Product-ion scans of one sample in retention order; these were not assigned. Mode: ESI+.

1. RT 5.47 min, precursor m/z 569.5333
569.5329 | 999
567.5688 | 31
566.5917 | 92
553.5440 | 37
552.0332 | 38
551.5230 | 74
522.7885 | 37
485.9966 | 38
419.1505 | 31
405.2483 | 33
381.1917 | 30
371.9251 | 29
352.1947 | 35
331.2980 | 29
325.2552 | 33
317.2539 | 36
315.2075 | 31
311.2999 | 29
310.3155 | 79
300.3131 | 73
283.2771 | 129
282.2776 | 35
242.2009 | 29
241.0615 | 36
239.2383 | 30
235.2426 | 44
228.0028 | 33
117.0336 | 38

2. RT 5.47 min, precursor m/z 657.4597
657.4548 | 999
655.8016 | 47
655.2131 | 86
655.0665 | 55
643.6164 | 105
609.2866 | 119
601.4319 | 44
598.1887 | 86
490.2677 | 58
487.3509 | 55
483.1891 | 58
475.1404 | 105
452.7425 | 44
439.2199 | 69
410.1429 | 61
388.8100 | 94
371.2370 | 58
366.8449 | 102
329.7282 | 55
327.0757 | 44
309.1945 | 72
301.2884 | 108
298.1706 | 94
123.0363 | 63
82.9432 | 91

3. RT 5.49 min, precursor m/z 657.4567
657.4564 | 999
655.4062 | 118
628.1261 | 76
615.9568 | 107
607.2106 | 69
588.5747 | 66
555.2293 | 55
544.2057 | 90
541.8119 | 59
520.2601 | 194
519.2261 | 80
516.2021 | 83
503.0274 | 104
477.1991 | 114
459.8682 | 124
400.9994 | 90
381.2970 | 104
381.2722 | 97
349.1820 | 93
335.1625 | 69
301.2133 | 169
299.8365 | 86
244.8265 | 76
187.0602 | 128
134.0905 | 128

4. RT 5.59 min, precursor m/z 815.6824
813.7175 | 37
813.6705 | 20
812.6421 | 24
798.7025 | 20
797.7106 | 27
792.3168 | 22
790.0122 | 35
780.5624 | 21
778.9633 | 25
757.5348 | 36
753.9061 | 20
749.9911 | 21
715.1159 | 36
679.7844 | 20
653.2028 | 30
628.3452 | 47
559.5161 | 23
504.2036 | 30
439.1972 | 20
424.7539 | 24
413.6848 | 23
380.7374 | 34
284.8116 | 33
244.8520 | 34
206.8979 | 44
185.0784 | 61
184.0717 | 999
124.9982 | 29

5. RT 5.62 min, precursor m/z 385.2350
385.2385 | 999
383.3144 | 157
373.7741 | 64
362.7674 | 103
349.9706 | 87
339.3458 | 139
338.3363 | 177
338.2753 | 41
317.1847 | 46
316.2247 | 56
287.1293 | 80
242.0940 | 67
192.8634 | 56
163.0027 | 62
160.0861 | 105
132.9838 | 82
124.0415 | 64

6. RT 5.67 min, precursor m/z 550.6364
550.6286 | 999
547.4051 | 88
524.9182 | 58
491.2198 | 45
490.3865 | 41
477.7937 | 78
385.7241 | 50
371.8105 | 52
341.0079 | 71
325.1815 | 73
313.3001 | 50
298.3411 | 60
226.1170 | 60
184.8889 | 47

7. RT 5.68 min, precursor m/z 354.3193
354.3198 | 751
349.3109 | 347
349.2687 | 126
333.2948 | 152
332.3059 | 397
331.7462 | 116
331.3057 | 999
314.2942 | 245
313.2912 | 834
245.2245 | 126
230.1360 | 103
203.1488 | 136
197.1423 | 103
153.1665 | 126
148.0843 | 103
143.0872 | 119
135.0840 | 119
133.9449 | 175
133.0842 | 112
131.0883 | 189
121.0997 | 149
117.0708 | 179
113.0748 | 192
111.0584 | 202
103.0572 | 99
99.0634 | 195
77.0054 | 189
75.0259 | 430

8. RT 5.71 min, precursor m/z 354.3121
349.3133 | 68
333.2995 | 119
332.3252 | 129
332.3048 | 142
331.3033 | 999
315.3051 | 72
314.3091 | 59
313.2871 | 403
295.2786 | 129
273.9494 | 68
257.0772 | 64
251.2746 | 74
167.1130 | 100
158.9652 | 72
145.1020 | 121
133.1049 | 74
132.0856 | 59
131.0909 | 206
129.0711 | 189
127.0890 | 121
113.0763 | 197
111.0678 | 62
103.0502 | 74
100.0632 | 59
95.0108 | 100
83.0847 | 70
77.0052 | 144
75.0257 | 83

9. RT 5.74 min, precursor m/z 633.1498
633.1515 | 999
599.2186 | 22
595.2882 | 27
562.3486 | 22
517.2043 | 19
499.0825 | 19
496.1653 | 45
453.2375 | 26
431.0814 | 22
394.3270 | 22
391.2141 | 19
375.1063 | 30
373.0972 | 34
371.0993 | 34
362.0179 | 21
359.0243 | 22
355.0824 | 38
299.0608 | 23
293.1614 | 22
283.0423 | 20
281.0557 | 39
277.1742 | 21
226.0678 | 27
225.0618 | 20
224.0612 | 22
222.9949 | 20
211.9965 | 20
154.0950 | 23

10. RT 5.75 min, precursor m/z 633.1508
633.1502 | 999
566.4119 | 10
538.9021 | 9
447.1215 | 19
446.0869 | 8
432.1086 | 11
431.0771 | 9
430.0872 | 9
374.0981 | 25
373.0968 | 37
372.1018 | 29
371.1005 | 38
361.0268 | 11
359.0362 | 11
358.0562 | 10
357.0638 | 30
356.0697 | 28
355.0693 | 30
297.0676 | 10
289.2336 | 8
287.9734 | 8
286.0109 | 8
285.0088 | 22
282.0515 | 10
233.8074 | 10
225.0601 | 33
223.0594 | 25
167.0548 | 14

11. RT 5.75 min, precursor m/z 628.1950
541.2444 | 87
446.1180 | 85
445.1087 | 196
429.0943 | 125
373.0926 | 279
372.1024 | 629
371.0985 | 933
360.0286 | 167
359.0270 | 311
357.0625 | 146
356.0753 | 346
355.0676 | 999
341.0144 | 203
301.0561 | 95
299.0565 | 137
298.0880 | 85
297.0812 | 253
286.0108 | 118
285.0068 | 279
281.0508 | 182
268.9848 | 93
266.9967 | 190
265.0179 | 74
227.0413 | 120
225.0568 | 89
223.0608 | 579
209.0221 | 70
207.0255 | 148

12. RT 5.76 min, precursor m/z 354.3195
354.3165 | 479
349.9487 | 67
349.3104 | 186
332.3108 | 284
331.3008 | 999
330.0908 | 63
315.2891 | 76
314.2906 | 276
313.2912 | 354
311.9195 | 83
269.1689 | 101
269.0797 | 63
245.2386 | 81
195.2095 | 60
147.0841 | 152
145.0994 | 99
143.0867 | 65
131.0948 | 85
127.0929 | 130
126.1339 | 58
117.0710 | 139
113.0788 | 87
111.0753 | 85
111.0638 | 60
99.0602 | 190
95.0156 | 78
82.9433 | 58
80.9492 | 119

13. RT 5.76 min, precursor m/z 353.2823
353.2820 | 999
351.1733 | 40
349.2919 | 36
333.1576 | 33
332.2892 | 53
331.3008 | 380
314.2844 | 40
313.2942 | 115
310.2960 | 39
295.2894 | 72
285.2670 | 30
268.9727 | 49
253.2888 | 45
251.1279 | 45
237.1403 | 28
185.0077 | 46
167.0850 | 23
140.0759 | 68
137.0797 | 29
135.0865 | 47
131.0833 | 90
129.0684 | 29
121.0664 | 78
117.0649 | 32
113.0750 | 61
111.0601 | 55
83.0824 | 41
75.0248 | 34

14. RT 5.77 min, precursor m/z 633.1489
633.1476 | 999
631.4808 | 42
630.4742 | 41
629.5878 | 37
567.3937 | 33
560.1603 | 39
555.1907 | 39
377.1996 | 54
373.0922 | 49
372.0916 | 27
363.1305 | 38
355.0687 | 76
353.1110 | 29
352.3368 | 47
329.2401 | 63
329.1564 | 35
307.2412 | 35
300.7630 | 47
285.0095 | 31
283.2673 | 27
278.1849 | 49
225.0586 | 30
223.0603 | 73
209.0268 | 36
208.8834 | 44
207.0307 | 33
173.0922 | 31
149.0447 | 33

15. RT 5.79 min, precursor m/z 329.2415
329.2429 | 999
327.3552 | 135
327.1027 | 109
314.0753 | 60
289.0659 | 68
287.2865 | 56
281.8998 | 56
276.8797 | 63
272.0536 | 114
268.2683 | 106
207.0462 | 77
97.0582 | 99

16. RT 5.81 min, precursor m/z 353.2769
351.2460 | 108
351.2030 | 83
349.3115 | 151
349.1727 | 79
332.3028 | 313
332.1576 | 90
332.0939 | 93
331.3032 | 999
314.2923 | 104
313.2877 | 331
311.1234 | 104
295.2933 | 151
295.0339 | 90
275.2417 | 108
274.7762 | 75
267.1198 | 122
263.1258 | 191
237.1066 | 90
223.1056 | 172
175.1167 | 83
165.0432 | 93
143.0883 | 97
131.0843 | 104
112.0642 | 158
101.0255 | 101
99.0591 | 101
85.0759 | 104
75.0261 | 133

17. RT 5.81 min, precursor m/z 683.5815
681.4239 | 135
680.4059 | 57
651.5356 | 50
637.4716 | 79
637.2498 | 52
627.2726 | 67
608.3895 | 59
592.4439 | 57
574.9391 | 61
569.2081 | 38
552.3430 | 65
538.5540 | 54
523.7545 | 48
522.4576 | 54
507.3638 | 63
421.2557 | 46
374.2397 | 81
370.7885 | 44
368.2837 | 50
355.2887 | 93
354.2877 | 436
354.2231 | 38
353.2832 | 999
353.2416 | 113
351.1746 | 42
277.1426 | 44
252.1701 | 54
209.0780 | 65

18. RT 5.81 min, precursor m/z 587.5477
587.5465 | 999
585.4286 | 62
585.3745 | 31
584.5044 | 37
562.9738 | 30
551.0027 | 50
549.9505 | 32
547.1663 | 44
529.3837 | 37
527.2883 | 37
520.8697 | 35
450.3648 | 31
427.3202 | 72
421.7738 | 37
358.1483 | 39
345.1694 | 35
310.9576 | 34
309.2012 | 46
300.1417 | 147
299.1386 | 361
297.1237 | 50
285.8251 | 50
282.1099 | 47
254.1148 | 29
240.0622 | 73
221.1097 | 36
163.0807 | 36
85.1005 | 41

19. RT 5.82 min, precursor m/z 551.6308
551.6293 | 999
549.4120 | 53
549.3027 | 62
548.6160 | 90
510.1138 | 53
492.2733 | 53
474.7418 | 57
465.8515 | 40
464.9959 | 75
459.1200 | 46
437.1974 | 42
421.2594 | 53
403.8459 | 46
385.1831 | 62
381.3013 | 46
372.8236 | 46
360.2123 | 46
359.2032 | 62
342.7691 | 88
298.3481 | 159
295.2781 | 79
288.8256 | 53
213.0032 | 77
207.0584 | 46
156.9449 | 46
140.0668 | 75
99.1177 | 82
80.9476 | 225

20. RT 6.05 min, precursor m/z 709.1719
709.1635 | 510
707.1707 | 999
706.8584 | 41
706.1611 | 32
693.1313 | 36
679.3979 | 26
664.4575 | 24
660.2148 | 31
645.6682 | 29
642.7986 | 33
633.5033 | 27
625.8686 | 37
609.7689 | 26
494.6812 | 26
457.2895 | 31
449.8951 | 41
407.3035 | 37
406.9020 | 26
371.8138 | 25
341.1897 | 36
335.2726 | 24
335.1851 | 26
298.0897 | 38
271.0412 | 25
227.1213 | 30
225.8774 | 36
208.8930 | 33
80.9495 | 29

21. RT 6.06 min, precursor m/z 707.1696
707.1673 | 999
675.9904 | 14
644.0065 | 29
562.3563 | 18
538.3554 | 15
500.9835 | 15
449.1197 | 28
446.1094 | 15
437.8324 | 15
432.0845 | 21
375.0962 | 25
373.0926 | 20
371.0981 | 25
361.0173 | 26
358.0708 | 31
357.0678 | 30
356.0878 | 35
356.0575 | 23
355.0689 | 36
342.7695 | 24
342.0161 | 16
281.0481 | 15
266.9988 | 14
226.0390 | 14
225.0412 | 15
224.0657 | 35
208.0309 | 14
207.2287 | 24

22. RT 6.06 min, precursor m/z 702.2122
557.7643 | 105
544.8633 | 97
505.1147 | 100
447.1104 | 146
446.1151 | 221
445.1205 | 442
431.0929 | 284
430.0869 | 180
429.0920 | 666
373.1003 | 209
372.1039 | 233
371.1009 | 666
360.0243 | 219
359.0248 | 195
358.0647 | 195
357.0680 | 287
356.0609 | 197
355.0688 | 999
310.2383 | 102
299.0557 | 185
297.0828 | 241
286.0064 | 100
282.0477 | 134
281.0524 | 287
267.0023 | 199
225.0384 | 319
223.0614 | 539
80.9473 | 97

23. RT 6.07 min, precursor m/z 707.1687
707.1702 | 999
705.4302 | 9
540.1115 | 11
447.1149 | 22
446.4130 | 7
432.1049 | 8
431.0916 | 22
429.1118 | 7
416.8414 | 8
416.0408 | 7
374.0970 | 13
373.0959 | 42
372.0977 | 12
371.1761 | 8
371.0941 | 22
360.0261 | 15
357.0677 | 30
355.0646 | 25
353.2551 | 8
319.2997 | 8
300.0574 | 14
299.0682 | 12
287.0040 | 10
282.0482 | 12
268.9940 | 14
266.9890 | 8
225.0570 | 12
223.0623 | 19

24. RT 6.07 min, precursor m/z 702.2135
699.3826 | 106
595.6082 | 95
446.1423 | 95
446.1136 | 100
445.1151 | 455
430.0841 | 172
429.0887 | 406
374.1061 | 104
373.0934 | 290
372.0959 | 224
371.0984 | 999
361.0381 | 127
360.0280 | 446
359.0273 | 299
357.0665 | 204
356.0686 | 537
355.0678 | 775
341.0212 | 324
301.0552 | 215
299.0603 | 632
297.0759 | 426
285.0048 | 288
283.0352 | 154
281.0496 | 195
267.0041 | 147
225.0381 | 161
224.0607 | 159
223.0583 | 174

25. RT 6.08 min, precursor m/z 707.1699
707.1697 | 999
702.0280 | 22
693.3713 | 17
692.3047 | 21
659.7026 | 22
641.3386 | 16
543.8344 | 19
470.9945 | 22
468.9772 | 19
459.9047 | 16
447.1191 | 22
446.1397 | 19
445.1200 | 32
432.0979 | 19
429.0840 | 20
376.4394 | 18
373.1019 | 32
372.1017 | 21
356.0669 | 28
355.0652 | 19
319.1537 | 22
302.0596 | 22
299.0570 | 21
295.1193 | 26
287.0040 | 22
281.0566 | 21
225.0553 | 40
223.0626 | 33

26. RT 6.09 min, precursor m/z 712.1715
712.1683 | 239
710.2177 | 77
710.1661 | 325
709.9451 | 109
709.5145 | 89
709.1670 | 999
708.8416 | 77
708.1702 | 189
707.1548 | 95
645.5530 | 77
592.6656 | 77
569.0127 | 83
559.5320 | 95
493.6790 | 77
490.7628 | 71
476.9429 | 89
466.2035 | 74
443.8211 | 77
441.3148 | 83
437.1912 | 83
396.8770 | 142
378.7837 | 83
369.3678 | 121
311.1584 | 74
282.8238 | 74
256.8257 | 100
208.8888 | 89
203.0676 | 83

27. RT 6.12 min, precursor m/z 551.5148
551.5121 | 684
549.8786 | 263
549.4151 | 395
549.3785 | 381
549.3381 | 316
534.5356 | 395
513.3676 | 434
493.9929 | 355
493.1923 | 276
453.9343 | 289
433.1578 | 329
372.9717 | 355
360.7081 | 276
311.2991 | 368
304.1521 | 605
303.9906 | 316
299.3089 | 316
298.3393 | 486
297.8500 | 421
296.2570 | 841
284.9054 | 302
283.2785 | 592
281.2986 | 999
236.9850 | 329
218.0767 | 513
206.8891 | 302
205.1544 | 434
148.9787 | 460

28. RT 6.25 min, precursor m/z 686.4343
686.4365 | 999
683.4471 | 253
682.8994 | 246
651.2266 | 213
600.7986 | 213
596.6906 | 226
589.5106 | 160
560.5107 | 213
481.3272 | 166
475.3419 | 186
467.6975 | 166
454.6858 | 226
429.0931 | 160
424.9611 | 160
400.0464 | 200
382.7751 | 166
375.2102 | 180
354.9754 | 180
353.1580 | 200
349.8377 | 266
331.8769 | 166
314.7836 | 166
244.9290 | 140
223.0624 | 200
208.9055 | 233
208.0627 | 153
203.1206 | 266
80.9474 | 180

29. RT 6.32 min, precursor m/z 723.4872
703.4404 | 36
687.4296 | 61
686.4391 | 277
685.4378 | 999
685.3171 | 53
675.9476 | 29
664.4672 | 49
663.4680 | 173
663.4310 | 111
608.3794 | 35
607.3867 | 101
586.7538 | 32
580.9770 | 30
580.3926 | 28
551.3327 | 128
530.7534 | 28
495.2652 | 93
478.9766 | 29
455.3126 | 30
452.9106 | 33
440.2088 | 36
430.6902 | 28
424.9526 | 30
381.2907 | 36
361.1358 | 29
327.0743 | 33
299.9605 | 29
115.9624 | 33

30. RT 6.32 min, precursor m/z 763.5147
709.1705 | 114
672.6370 | 104
648.1492 | 104
647.5917 | 111
616.5694 | 104
593.8016 | 90
555.0080 | 107
536.6358 | 86
514.9841 | 235
475.3017 | 128
451.3419 | 80
442.9760 | 111
434.2980 | 121
427.7605 | 128
392.7178 | 97
369.3531 | 86
344.0121 | 118
342.7706 | 107
326.6915 | 83
303.8645 | 80
301.8094 | 86
260.9443 | 97
256.8304 | 83
250.8860 | 173
244.8384 | 86
197.0765 | 83
102.0684 | 142
101.0704 | 999

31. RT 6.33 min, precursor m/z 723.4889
721.4791 | 21
703.4319 | 31
687.4938 | 36
687.4474 | 67
686.4366 | 306
685.4343 | 999
665.4570 | 40
664.4600 | 82
663.4558 | 211
615.1393 | 24
608.3778 | 26
607.3926 | 115
551.3215 | 85
496.2617 | 30
495.2714 | 27
439.2000 | 46
383.1359 | 29

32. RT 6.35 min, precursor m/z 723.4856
687.4418 | 60
686.4380 | 337
685.4333 | 999
685.3658 | 45
664.4662 | 87
663.4561 | 235
608.3978 | 72
607.3869 | 97
552.3329 | 31
551.3373 | 34
496.2740 | 33
495.2625 | 45

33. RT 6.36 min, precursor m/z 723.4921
687.4529 | 29
686.4386 | 283
685.4362 | 999
664.4592 | 48
663.4554 | 229
608.4133 | 21
607.3955 | 92
551.3294 | 76
496.2689 | 21
495.2678 | 42
439.1995 | 26

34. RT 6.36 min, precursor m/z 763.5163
722.9283 | 87
664.4587 | 54
647.5615 | 60
607.3676 | 69
602.4931 | 75
592.9167 | 114
570.7226 | 81
491.6896 | 60
462.7073 | 54
457.1740 | 96
434.7001 | 72
432.0924 | 78
425.9988 | 165
419.2943 | 87
415.1069 | 72
412.8834 | 102
376.7281 | 147
375.8745 | 66
371.7619 | 72
349.0898 | 102
326.8312 | 108
315.1924 | 84
307.1343 | 66
269.9566 | 84
192.9436 | 96
103.1334 | 117
102.0733 | 72
101.0694 | 999

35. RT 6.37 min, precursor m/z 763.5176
761.5832 | 70
760.4525 | 79
760.2709 | 70
720.9852 | 70
703.6440 | 47
697.2399 | 70
661.0103 | 59
648.5657 | 49
592.9782 | 45
590.2274 | 45
538.1462 | 45
534.6225 | 47
499.1817 | 57
469.1698 | 45
468.7573 | 59
464.7874 | 45
452.9664 | 43
437.8939 | 62
429.1657 | 51
427.7829 | 55
411.8365 | 72
300.9742 | 47
256.8123 | 49
254.8245 | 47
137.0917 | 59
102.0731 | 113
101.0711 | 999
101.0462 | 62

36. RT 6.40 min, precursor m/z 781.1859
781.1866 | 999
702.8882 | 41
663.4496 | 60
602.3806 | 37
503.1015 | 47
495.2676 | 56
447.1010 | 48
446.1324 | 57
445.1370 | 55
445.1130 | 43
432.0779 | 39
416.0320 | 65
415.9811 | 35
375.8714 | 40
374.1049 | 66
373.1017 | 144
372.1032 | 84
360.8636 | 44
360.0697 | 39
358.0715 | 41
357.0650 | 34
356.0703 | 54
355.0677 | 100
300.0547 | 87
299.0549 | 54
298.0784 | 34
124.0869 | 70
116.0501 | 38

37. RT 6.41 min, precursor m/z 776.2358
721.3182 | 119
605.4528 | 102
519.1356 | 161
507.3056 | 93
503.0989 | 126
452.3263 | 93
445.1161 | 349
432.0920 | 119
430.0939 | 184
429.0923 | 286
417.0473 | 98
415.0293 | 119
373.1002 | 319
372.0992 | 338
371.1106 | 424
360.0264 | 88
359.0303 | 100
357.0720 | 193
356.0726 | 165
355.0711 | 999
355.0278 | 107
343.0197 | 186
341.0199 | 165
300.0801 | 98
299.0590 | 529
296.7583 | 112
281.0484 | 415
223.0623 | 280

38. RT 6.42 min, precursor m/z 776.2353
504.1071 | 100
503.1031 | 146
446.1205 | 258
445.1198 | 330
430.0848 | 117
429.0856 | 331
373.0951 | 171
372.1018 | 245
371.1016 | 909
359.0246 | 185
357.0591 | 141
356.0687 | 197
355.0678 | 999
341.0270 | 70
300.0623 | 75
299.0641 | 249
297.0801 | 189
285.0062 | 114
282.0572 | 66
281.0502 | 171
268.0005 | 120
266.9969 | 107
225.0643 | 62
224.0634 | 62
223.0614 | 394
187.9881 | 72
149.0446 | 61
147.0650 | 63

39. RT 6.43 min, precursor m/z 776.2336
503.1128 | 177
448.1169 | 79
447.1176 | 83
446.1179 | 197
445.1174 | 493
431.0864 | 140
430.0866 | 118
429.0831 | 231
373.0955 | 222
372.0985 | 398
371.0982 | 999
361.0190 | 71
360.0327 | 78
359.0090 | 69
357.0672 | 140
356.0719 | 248
355.0672 | 736
342.0205 | 78
341.0190 | 86
299.0599 | 355
298.0816 | 67
297.0873 | 240
285.0043 | 66
281.0463 | 206
266.9983 | 77
223.0593 | 248
191.0000 | 90
167.0553 | 133

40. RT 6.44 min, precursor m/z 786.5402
784.1852 | 535
783.6926 | 40
783.3384 | 35
783.1847 | 999
782.6705 | 35
782.1895 | 71
774.2454 | 24
743.0320 | 25
663.4575 | 66
607.3749 | 69
604.0646 | 42
589.1646 | 29
578.7708 | 22
545.4985 | 28
495.2672 | 38
468.2714 | 24
416.7984 | 23
374.1016 | 28
288.1527 | 23
281.8942 | 31
278.1525 | 23
256.8184 | 30
185.8936 | 34
176.0349 | 26
125.1040 | 29
125.0803 | 37
124.0869 | 144
80.9478 | 26

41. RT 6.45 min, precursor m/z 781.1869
781.1874 | 999
778.2424 | 61
743.2053 | 48
584.6647 | 54
573.3979 | 45
447.1163 | 76
446.1128 | 127
385.0295 | 50
383.1386 | 45
374.0974 | 62
373.1006 | 109
372.1115 | 164
371.0992 | 82
359.0308 | 105
357.0730 | 85
356.0669 | 94
355.0670 | 174
299.0652 | 109
297.0768 | 72
285.1275 | 46
251.0516 | 46
241.1369 | 45
225.0616 | 97
224.0703 | 54
223.0625 | 143
185.0581 | 48
124.0852 | 159
87.0410 | 48

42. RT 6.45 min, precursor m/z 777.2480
647.3111 | 134
610.9208 | 138
529.0483 | 131
446.1223 | 309
432.7896 | 160
429.0841 | 370
416.0330 | 124
388.1154 | 182
373.0934 | 196
372.0988 | 174
371.1037 | 400
362.0300 | 182
359.0272 | 174
358.0753 | 124
357.0645 | 392
356.0726 | 189
355.0705 | 999
341.0118 | 134
285.0099 | 156
281.0481 | 222
268.0109 | 131
266.9950 | 156
254.8203 | 131
225.0500 | 131
223.0624 | 400
207.0316 | 327
167.0538 | 124
113.0679 | 196

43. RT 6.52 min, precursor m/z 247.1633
240.8724 | 78
234.8634 | 65
230.1433 | 49
229.1362 | 52
207.1255 | 138
206.1427 | 215
204.0101 | 114
190.1122 | 73
179.1096 | 83
165.9686 | 109
165.1144 | 57
148.0874 | 161
125.0875 | 86
124.0859 | 999
124.0459 | 49
120.9174 | 52
80.9445 | 62

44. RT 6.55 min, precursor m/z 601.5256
601.5233 | 999
599.5038 | 90
561.7196 | 113
510.7361 | 77
505.0795 | 67
492.2717 | 77
469.9740 | 120
438.8364 | 103
433.2550 | 100
420.9844 | 57
417.9890 | 107
390.7792 | 110
333.1662 | 113
330.8416 | 73
328.1653 | 73
299.1297 | 117
279.2422 | 63
268.8180 | 70
267.0846 | 63
263.0894 | 113
249.0764 | 120
226.2104 | 127
198.8551 | 213
140.9023 | 93
115.9585 | 113
96.9201 | 107
80.9460 | 80

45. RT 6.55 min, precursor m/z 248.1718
206.1389 | 165
189.0849 | 65
165.1195 | 59
164.9553 | 57
148.0838 | 99
124.0853 | 999

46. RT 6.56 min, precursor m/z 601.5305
601.5216 | 999
599.4999 | 74
599.4453 | 134
581.5018 | 88
545.3879 | 131
518.9783 | 74
487.1730 | 94
485.3934 | 85
437.2761 | 88
428.2226 | 91
412.0214 | 71
372.8084 | 68
371.3299 | 74
304.9890 | 97
299.3034 | 94
299.1611 | 68
298.9815 | 71
292.8243 | 83
271.8050 | 122
262.8773 | 97
251.1329 | 120
213.1043 | 91
171.0999 | 88
157.0001 | 159
148.0471 | 97
107.9615 | 74
82.9445 | 165
80.9458 | 142

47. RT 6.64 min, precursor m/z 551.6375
551.6298 | 999
549.3388 | 61
542.4476 | 38
521.9101 | 70
512.9924 | 49
512.8059 | 70
465.1162 | 47
437.2343 | 56
411.0031 | 67
386.1763 | 45
378.2304 | 40
368.1345 | 70
364.9901 | 54
354.9876 | 70
346.0419 | 70
337.1647 | 47
326.7458 | 99
296.3258 | 63
280.3056 | 88
270.8590 | 45
268.2750 | 70
250.8475 | 45
237.2184 | 52
190.9004 | 74
137.0534 | 49
116.9637 | 81
97.8688 | 54
80.9465 | 101

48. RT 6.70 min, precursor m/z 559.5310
557.4590 | 313
556.3926 | 412
549.5786 | 333
517.0162 | 412
501.2731 | 627
499.3700 | 412
496.0782 | 588
419.1595 | 783
410.8908 | 490
398.3191 | 999
392.3128 | 646
342.7857 | 548
336.1800 | 783
330.8353 | 607
328.8529 | 548
283.8338 | 353
278.9116 | 372
262.8057 | 451
243.0220 | 627
198.8632 | 529
196.8594 | 509
167.9231 | 431

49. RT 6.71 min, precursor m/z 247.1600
222.9957 | 60
189.1151 | 106
165.1124 | 93
163.9554 | 73
125.0874 | 67
124.0856 | 999
80.9469 | 195

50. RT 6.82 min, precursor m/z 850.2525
850.2573 | 91
844.7366 | 62
816.2178 | 84
519.1379 | 84
503.1122 | 108
447.1211 | 103
446.1278 | 110
445.1150 | 366
429.0877 | 192
375.0950 | 63
374.0987 | 120
373.1018 | 139
372.1119 | 192
372.0866 | 117
371.0991 | 571
360.0312 | 99
359.0461 | 105
357.0617 | 193
356.0704 | 308
355.0697 | 999
341.0139 | 174
299.0620 | 315
297.0803 | 99
285.0105 | 106
282.0441 | 61
281.0510 | 112
225.0391 | 102
223.0618 | 179

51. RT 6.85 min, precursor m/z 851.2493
815.2259 | 158
697.9462 | 137
680.8575 | 137
593.8125 | 150
586.8388 | 125
534.8076 | 125
520.1407 | 183
519.1399 | 146
509.6795 | 154
475.0323 | 125
447.1180 | 233
446.1327 | 246
445.1170 | 350
440.9424 | 133
431.0974 | 191
373.1053 | 500
373.0734 | 346
372.0981 | 250
371.0974 | 999
359.0280 | 142
357.0713 | 175
355.0682 | 687
299.0620 | 212
281.0525 | 154
225.0374 | 191
223.0669 | 125
149.0411 | 146
140.0648 | 208

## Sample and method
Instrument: maXis
Run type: blank
Project: DrugMetabolism
Repository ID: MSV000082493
